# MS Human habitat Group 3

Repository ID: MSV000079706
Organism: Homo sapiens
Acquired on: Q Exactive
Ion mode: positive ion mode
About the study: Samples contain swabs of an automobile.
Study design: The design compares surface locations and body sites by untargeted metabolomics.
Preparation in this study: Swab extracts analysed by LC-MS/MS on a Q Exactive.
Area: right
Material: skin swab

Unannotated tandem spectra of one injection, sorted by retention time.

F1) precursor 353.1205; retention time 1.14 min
# Mass	rel_int
85.0297	20
102.9716	17
103.0398	27
114.0922	36
120.0821	35
127.0400	44
140.0691	20
146.0811	19
233.0452	19
308.9039	20
353.1203	999

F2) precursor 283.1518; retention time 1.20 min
# Mass	rel_int
85.0410	41
89.0603	148
95.0502	35
99.0455	55
111.0815	21
121.0285	112
123.0819	39
133.0877	97
139.0764	21
161.0977	20
165.0926	24
181.0510	22
215.0585	89
223.0936	157
225.0777	57
225.1095	68
233.0717	31
239.1492	121
243.0557	25
265.1066	31
265.1464	37
283.1560	999

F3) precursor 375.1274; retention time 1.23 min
# Mass	rel_int
84.9446	25
86.0976	59
123.0455	57
124.0495	31
137.0612	108
150.9440	28
186.0774	30
217.0849	40
258.1368	49
276.1484	53
299.0960	45
313.1299	63
314.1330	28
329.1074	112
330.1085	44
375.1257	999

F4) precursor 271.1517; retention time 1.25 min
# Mass	rel_int
81.0709	97
84.9609	58
85.0411	45
87.0452	46
95.0504	126
99.0455	144
109.0665	123
111.0817	52
114.0916	999
121.0663	49
123.0453	57
123.0820	132
125.0973	46
137.0612	45
139.0490	51
149.0968	49
153.0928	114
165.0925	46
169.0874	64
181.0514	62
187.0299	62
243.0565	66

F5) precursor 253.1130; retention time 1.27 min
# Mass	rel_int
81.0711	22
87.0454	25
95.0505	53
95.0868	20
99.0451	21
109.0663	45
114.0916	149
123.0450	34
123.0822	54
125.0608	21
151.0767	23
177.0930	22
181.0519	22
193.0835	999
194.0869	125
195.1027	41
208.0628	38
213.0460	40
213.9253	37
235.1121	21
237.1132	33
253.1104	314

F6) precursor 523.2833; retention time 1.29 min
# Mass	rel_int
84.0818	44
92.9525	31
102.0868	52
102.0929	225
103.0965	39
129.1039	619
197.0944	44
226.1585	999
227.1601	57
280.1354	41
389.3855	34
435.2630	36
485.3664	192
486.3722	199
523.2874	551

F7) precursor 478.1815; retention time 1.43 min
# Mass	rel_int
113.0725	131
114.0566	27
115.0882	74
116.0718	12
151.0410	28
159.0764	999
160.0801	75
176.0815	28
176.1029	698
177.1073	45
217.1466	24
303.0912	34

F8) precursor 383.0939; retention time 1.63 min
# Mass	rel_int
81.0710	16
85.0297	16
107.0868	13
123.0451	12
123.1184	40
126.0566	36
127.0409	36
138.0566	11
139.0402	16
140.0690	12
145.0507	15
171.1038	33
181.0499	21
183.1129	182
184.1184	13
187.1353	18
231.0795	11
249.0790	12
252.1384	38
323.1512	17
365.1651	12
383.0943	999

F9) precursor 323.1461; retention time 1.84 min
# Mass	rel_int
84.0821	19
85.0663	17
95.0505	22
99.0446	35
109.0663	23
123.0820	19
123.1186	22
127.0768	17
143.0945	49
149.0976	16
165.0932	29
167.0719	26
181.0496	31
185.0833	24
193.1387	43
223.0978	23
263.1306	17
265.1096	84
265.1455	147
305.1412	43
307.1515	65
323.1459	999

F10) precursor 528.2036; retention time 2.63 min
# Mass	rel_int
81.0340	23
85.0289	11
109.0287	16
137.0597	11
140.0467	20
155.0702	40
181.0495	999
182.0528	110
184.0733	10
199.0600	86
325.0915	78
326.0944	16
343.1021	66
344.1056	12

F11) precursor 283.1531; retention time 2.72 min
# Mass	rel_int
81.0704	78
93.0703	101
95.0496	87
95.0860	110
97.0652	150
99.0445	999
100.0477	76
101.0601	92
109.0650	86
111.0807	98
119.0857	73
123.0806	108
125.0598	128
135.0804	99
137.0961	112
139.0753	89
163.1117	72
165.0909	173
183.1015	186
207.1016	92
265.1429	97
283.1517	513

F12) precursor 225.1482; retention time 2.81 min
# Mass	rel_int
93.0704	139
95.0496	162
95.0860	159
99.0445	369
107.0859	195
109.0650	152
109.1015	255
121.1013	171
123.0806	241
125.0962	173
133.1012	158
137.0961	313
149.0960	298
151.1116	175
161.0960	170
167.0704	136
167.1066	273
189.0909	161
189.1272	169
207.1379	999
208.1419	160
225.1464	630

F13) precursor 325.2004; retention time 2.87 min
# Mass	rel_int
76.0399	49
81.0704	62
85.0653	56
93.0703	55
95.0495	58
95.0860	86
97.0652	59
99.0444	112
107.0858	69
109.0651	69
109.1015	66
119.0857	48
121.1014	55
123.0806	76
125.0963	88
133.1011	50
149.0961	52
163.1117	56
165.0909	47
181.0494	82
295.1262	52
325.1979	999

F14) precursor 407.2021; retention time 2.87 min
# Mass	rel_int
83.0505	41
95.0496	63
95.0859	44
97.0652	64
99.0444	77
101.0602	34
107.0859	57
109.0651	67
111.0819	35
123.0806	59
125.0978	64
127.0754	36
135.0805	38
141.0928	65
145.1012	36
149.0961	46
153.0931	34
165.0908	51
349.1672	41
389.1931	91
391.2097	49
407.2038	999

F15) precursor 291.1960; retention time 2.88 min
# Mass	rel_int
81.0705	482
85.0654	467
93.0703	466
95.0860	643
99.0445	998
107.0858	636
109.0650	667
119.0858	554
121.1014	442
123.0443	474
123.0806	819
125.0961	700
127.1119	761
133.1030	604
135.0804	516
139.0389	640
145.1011	458
149.0961	713
163.1117	727
273.1895	441
275.1106	585
291.2002	999

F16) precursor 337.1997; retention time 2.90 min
# Mass	rel_int
81.0712	55
85.0653	59
93.0703	54
95.0496	82
95.0859	64
99.0444	108
107.0494	57
107.0858	80
109.0651	104
111.0807	53
121.1027	46
123.0807	77
125.0598	48
125.0962	95
127.0770	51
135.0822	75
149.0961	59
153.0911	78
165.0911	59
319.1949	51
321.1738	48
337.2044	999

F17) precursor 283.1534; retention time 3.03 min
# Mass	rel_int
81.0705	173
85.0289	173
93.0703	202
95.0496	237
95.0860	265
97.0662	175
99.0445	709
101.0601	355
107.0859	188
109.0651	224
111.0808	160
121.0286	264
123.0820	190
137.0961	307
163.1116	220
165.0910	166
205.1223	521
223.1326	713
247.1327	574
265.1431	999
266.1470	218
283.1518	663

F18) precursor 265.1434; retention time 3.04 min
# Mass	rel_int
93.0713	257
95.0496	301
95.0870	209
99.0445	440
107.0859	267
109.0652	347
119.0857	250
121.0650	227
121.1014	247
123.0806	296
135.0822	213
145.1013	246
149.0962	215
161.0961	233
191.1065	213
205.1223	241
209.1171	241
231.1380	280
247.1326	251
249.1157	238
249.1521	382
265.1419	999

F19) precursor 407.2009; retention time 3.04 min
# Mass	rel_int
81.0704	35
83.0497	34
85.0653	37
93.0713	40
95.0496	47
95.0860	43
99.0444	79
107.0859	58
109.0651	58
111.0807	34
123.0806	59
125.0962	70
135.0822	37
137.0601	33
153.0910	40
165.0910	41
181.0496	47
217.1465	48
251.1251	76
389.1922	81
391.2082	33
407.2029	999

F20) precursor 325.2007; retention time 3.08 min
# Mass	rel_int
81.0705	317
93.0704	419
95.0496	378
95.0860	400
97.0653	331
99.0445	999
107.0859	529
109.0651	561
121.1014	332
123.0806	557
125.0963	566
127.0756	460
135.0804	340
137.0599	335
149.0961	307
163.1117	305
165.0911	326
205.1226	341
223.1328	312
289.1841	336
307.1952	438
325.2040	681

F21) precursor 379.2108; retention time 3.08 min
# Mass	rel_int
81.0704	53
93.0703	57
95.0497	61
95.0860	43
97.0653	43
99.0445	98
107.0858	73
109.0652	64
111.0807	42
119.0857	40
121.1013	48
123.0806	58
125.0597	39
125.0963	83
127.0755	45
133.1013	42
135.0805	52
149.0960	46
193.1412	67
209.1169	62
363.1848	42
379.2144	999

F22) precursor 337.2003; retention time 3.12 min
# Mass	rel_int
81.0705	62
85.0653	49
93.0704	64
95.0496	76
95.0860	65
97.0654	57
99.0445	99
107.0858	67
109.0651	104
111.0808	77
119.0861	55
121.1014	67
123.0807	87
125.0962	64
133.1013	52
135.0804	70
137.0962	56
149.0963	51
153.0909	52
165.0933	51
319.1944	54
337.1981	999

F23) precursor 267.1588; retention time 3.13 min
# Mass	rel_int
81.0705	292
93.0703	309
95.0496	270
95.0860	277
99.0445	539
105.0339	440
107.0858	321
109.0652	308
121.1014	299
123.0807	395
123.1170	463
145.1011	295
149.0963	288
151.0753	382
152.0835	270
183.1015	310
191.1065	312
209.1171	479
231.1376	286
233.1534	267
249.1483	487
267.1569	999

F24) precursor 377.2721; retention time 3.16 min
# Mass	rel_int
81.0704	609
83.0496	543
93.0704	719
95.0860	768
99.0445	950
107.0859	914
109.0651	913
109.1015	860
119.0858	633
121.1014	664
123.0805	672
125.0961	936
127.0755	664
133.1012	653
135.0805	603
137.0597	622
151.0390	999
151.0752	565
153.0910	577
179.0701	688
181.0495	692
327.1236	568

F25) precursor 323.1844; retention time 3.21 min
# Mass	rel_int
93.0704	67
95.0495	57
95.0860	60
97.0653	54
99.0445	114
107.0859	66
109.0651	86
111.0808	53
119.0857	55
123.0807	76
125.0964	59
133.1013	54
135.0804	55
137.0962	49
149.0960	54
153.0909	57
161.0961	49
163.1116	51
165.0909	59
181.0493	94
305.1788	55
323.1824	999

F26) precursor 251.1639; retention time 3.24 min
# Mass	rel_int
81.0705	567
85.0654	909
93.0704	939
95.0495	447
95.0860	549
99.0445	805
105.0703	662
107.0859	705
109.0650	659
109.1015	535
111.0807	413
119.0857	616
123.0807	847
125.0963	900
133.1012	940
135.0805	557
135.1169	432
147.1167	468
151.1117	555
175.1117	718
233.1534	614
251.1672	999

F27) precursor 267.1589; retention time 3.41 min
# Mass	rel_int
81.0705	555
85.0654	467
93.0704	639
95.0860	589
97.0652	448
99.0444	826
101.0602	390
105.0703	417
107.0859	679
109.0651	519
121.1014	610
123.0806	491
149.0961	481
163.1116	409
167.1068	403
183.1016	658
189.1273	414
191.1069	686
209.1173	623
231.1377	467
249.1485	944
267.1617	999

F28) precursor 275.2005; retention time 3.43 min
# Mass	rel_int
81.0704	394
93.0703	473
95.0860	637
99.0444	308
105.0701	389
107.0858	507
109.0652	519
109.1015	346
119.0856	409
121.1014	630
123.0806	407
131.0858	308
133.1011	420
135.0805	340
147.1170	504
149.0959	360
151.0390	387
159.1165	296
176.0466	416
189.1273	999
249.0909	401
259.1149	348

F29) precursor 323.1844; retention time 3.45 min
# Mass	rel_int
83.0497	169
86.0970	359
91.0547	246
93.0704	231
95.0497	164
95.0860	208
99.0445	295
105.0713	164
107.0859	272
109.0651	229
109.1015	164
111.0808	204
119.0857	164
121.1012	162
123.0806	230
125.0962	185
135.0804	277
149.0597	179
149.0961	166
153.0909	214
165.0911	164
323.1825	999

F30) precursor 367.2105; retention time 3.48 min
# Mass	rel_int
81.0704	86
93.0704	110
95.0496	120
95.0860	113
97.0652	84
99.0445	282
107.0859	127
109.0651	120
109.1015	76
111.0808	96
119.0859	88
121.1028	75
123.0805	132
125.0599	73
125.0961	106
135.0807	75
149.0961	101
163.1115	79
165.0910	113
183.1013	79
349.2001	115
367.2093	999
